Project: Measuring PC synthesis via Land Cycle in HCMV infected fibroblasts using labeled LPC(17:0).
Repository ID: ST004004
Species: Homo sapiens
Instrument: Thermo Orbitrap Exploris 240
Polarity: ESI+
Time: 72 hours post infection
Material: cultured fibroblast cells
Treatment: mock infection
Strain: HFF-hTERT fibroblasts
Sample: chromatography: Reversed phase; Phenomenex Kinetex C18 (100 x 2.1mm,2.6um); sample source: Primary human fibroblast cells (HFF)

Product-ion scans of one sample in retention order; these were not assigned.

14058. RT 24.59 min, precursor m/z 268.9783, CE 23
strong (>30%): 51.5779 55.1018 55.3903 91.5984 93.6625 117.8037 143.9195

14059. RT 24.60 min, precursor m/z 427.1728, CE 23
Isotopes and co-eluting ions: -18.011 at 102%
strong (>30%): 255.2377 427.1739
medium (5-30%): 137.9835 320.1613 375.8877

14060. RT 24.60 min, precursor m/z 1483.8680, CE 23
strong (>30%): 184.0181 239.0105 244.8235 268.8237 291.1840 318.2389 340.2001 369.2999 794.1541 1227.7444

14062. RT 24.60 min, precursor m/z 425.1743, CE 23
strong (>30%): 100.9638 105.1011 217.9327 219.2275 296.1866 425.1741

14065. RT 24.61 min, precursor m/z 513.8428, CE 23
strong (>30%): 227.0539 280.1446 360.2773 424.9293

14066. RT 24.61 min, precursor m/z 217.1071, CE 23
strong (>30%): 217.1069
medium (5-30%): 96.0704 97.1242 138.0598 155.0702

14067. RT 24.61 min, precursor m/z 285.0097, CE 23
strong (>30%): 78.9854 94.8934 151.1868 156.0060 196.9671 202.0888 205.9777

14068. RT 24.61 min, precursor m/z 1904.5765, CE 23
strong (>30%): 160.1643 163.8452 173.9891 187.8279 204.1268 207.6430 208.2674 432.2371 972.2030 1255.7825 1424.9934

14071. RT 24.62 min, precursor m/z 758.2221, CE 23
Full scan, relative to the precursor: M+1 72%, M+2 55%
strong (>30%): 281.0514 299.0619 355.0707 415.0370 429.0895 503.1074
medium (5-30%): 149.0453 167.0559 221.0851 239.0959 295.1039 341.0174 359.0292 758.2215

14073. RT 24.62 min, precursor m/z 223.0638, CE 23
strong (>30%): 223.0640
medium (5-30%): 53.9846 56.0713 83.9725 107.9627

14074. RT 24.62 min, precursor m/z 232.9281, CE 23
strong (>30%): 91.9790 165.1669

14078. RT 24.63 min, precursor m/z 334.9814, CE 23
strong (>30%): 50.1925 51.9276 53.8050 54.7896 57.4147 63.5762 73.2960 78.6436 87.9378 140.1060 148.6152 255.5998
